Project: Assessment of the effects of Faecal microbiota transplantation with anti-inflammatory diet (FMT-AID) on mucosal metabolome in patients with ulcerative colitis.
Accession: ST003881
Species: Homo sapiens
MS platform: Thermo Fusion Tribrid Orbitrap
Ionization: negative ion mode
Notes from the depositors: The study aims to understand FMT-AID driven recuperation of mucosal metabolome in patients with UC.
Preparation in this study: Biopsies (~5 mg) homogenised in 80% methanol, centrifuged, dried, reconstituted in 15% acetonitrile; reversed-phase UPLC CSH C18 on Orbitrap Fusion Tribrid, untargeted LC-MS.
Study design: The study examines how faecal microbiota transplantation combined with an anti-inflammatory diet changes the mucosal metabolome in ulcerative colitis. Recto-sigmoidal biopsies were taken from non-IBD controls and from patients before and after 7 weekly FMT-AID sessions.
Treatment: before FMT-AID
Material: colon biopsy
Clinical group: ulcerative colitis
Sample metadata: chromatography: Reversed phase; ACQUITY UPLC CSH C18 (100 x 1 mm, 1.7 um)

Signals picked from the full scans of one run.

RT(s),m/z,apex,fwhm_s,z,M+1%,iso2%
406,134.8661,4.2e4,40,-,-,-
406,172.8682,4.0e4,10,-,-,-
406,669.4697,3.9e4,10,1,37,-
406,182.8970,3.9e4,12,-,-,-
406,187.8613,3.7e4,24,-,-,-
406,307.8568,3.4e4,33,-,-,-
406,619.2408,3.2e4,10,-,-,-
406,128.8782,3.0e4,23,-,-,-
406,189.8583,2.6e4,38,-,-,-
406,197.8901,2.3e4,35,-,-,-
406,240.9111,2.1e4,57,-,-,-
406,198.0776,2.0e4,7,-,-,-
406,122.8942,1.9e4,45,-,-,-
406,267.0738,1.9e4,47,-,-,-
406,123.9464,1.8e4,57,-,-,-
406,248.8877,1.7e4,41,-,-,-
406,144.9433,1.7e4,35,-,-,-
406,306.0587,1.6e4,31,-,-,-
408,312.1575,2.9e5,10,1,14,-
408,387.2263,1.2e5,12,1,16,-
408,444.2480,9.4e4,12,1,15,-
408,417.2370,9.1e4,12,1,20,-
408,829.8842,6.2e4,7,2,87,-
408,375.1535,4.1e4,9,-,-,-
408,371.2676,4.1e4,12,-,-,-
408,411.2627,1.7e4,9,-,-,-
409,261.1250,1.4e5,45,-,-,-
409,131.0715,9.0e4,9,-,-,-
409,628.7715,5.0e4,7,-,-,-
409,348.1344,4.5e4,10,-,-,-
409,431.2349,4.3e4,17,-,-,-
409,545.2962,4.2e4,10,-,-,-
409,389.0423,3.4e4,7,-,-,-
409,453.2138,2.2e4,12,-,-,-
409,472.2428,2.0e4,24,-,-,-
409,842.2995,1.9e4,7,-,-,-
409,456.2481,1.8e4,9,-,-,-
411,323.1008,1.1e5,5,-,-,-
411,683.4490,3.9e4,10,1,33,-
413,376.1526,2.5e5,7,1,20,-
413,326.2096,1.2e5,12,1,16,-
413,176.0720,5.5e4,7,-,-,-
413,628.2972,3.6e4,12,-,-,-
413,342.1682,2.8e4,12,-,-,-
414,330.1682,7.0e4,7,-,-,-
414,567.2573,4.9e4,10,-,-,-
414,181.0485,2.9e4,9,-,-,-
414,177.9033,2.5e4,28,-,-,-
414,594.2768,2.2e4,9,-,-,-
416,243.1720,1.5e5,12,1,12,-
416,188.0932,9.6e4,12,-,-,-
416,332.1263,6.8e4,7,-,-,-
416,741.8249,5.8e4,10,2,65,-
416,149.0246,5.4e4,7,-,-,-
416,599.2685,3.2e4,12,-,-,-
416,118.0412,2.6e4,7,-,-,-
416,385.2469,2.6e4,12,-,-,-
416,222.9505,2.2e4,26,-,-,-
416,256.9554,2.1e4,147,-,-,-
416,715.3661,1.6e4,7,-,-,-
418,630.3127,8.1e4,10,1,26,-
418,444.1284,7.7e4,9,-,-,-
418,543.2803,5.3e4,10,-,-,-
418,204.0703,5.0e4,12,-,-,-
418,336.8600,3.3e4,23,-,-,-
418,716.3056,2.4e4,5,-,-,-
420,295.1129,3.3e4,10,-,-,-
421,413.2052,1.9e5,9,1,18,-
421,344.1836,8.4e4,12,-,-,-
421,392.1839,3.5e4,10,-,-,-
421,259.1556,3.2e4,9,-,-,-
421,465.5841,2.1e4,57,-,-,-
421,329.1128,2.1e4,47,-,-,-
421,604.2497,2.1e4,9,-,-,-
423,434.1315,1.8e5,19,1,18,-
423,701.3649,7.3e4,16,1,40,-
423,515.2845,4.0e4,14,-,-,-
423,671.3281,3.8e4,7,-,-,-
423,684.3410,3.3e4,7,2,56,-
423,507.2507,2.9e4,7,-,-,-
423,334.1778,2.5e4,17,-,-,-
423,166.0510,2.1e4,56,-,-,-
423,506.2268,2.1e4,9,-,-,-
423,243.1240,2.1e4,10,-,-,-
423,191.9320,1.7e4,35,-,-,-
425,661.8717,2.5e5,9,2,61,-
425,727.2707,7.9e4,7,1,43,-
425,172.0978,7.3e4,10,-,-,-
425,433.1735,6.9e4,9,-,-,-
425,812.9063,6.7e4,7,2,61,-
425,316.1881,5.4e4,12,-,-,-
425,486.2578,4.8e4,10,-,-,-
425,203.0924,4.2e4,7,-,-,-
425,510.2577,3.4e4,9,-,-,-
425,300.1359,2.4e4,23,-,-,-
425,516.2685,2.0e4,10,-,-,-
425,442.2679,1.9e4,10,-,-,-
425,700.3798,1.6e4,7,-,-,-
427,449.2048,1.7e5,10,1,22,-
427,691.2989,4.8e4,9,2,50,-
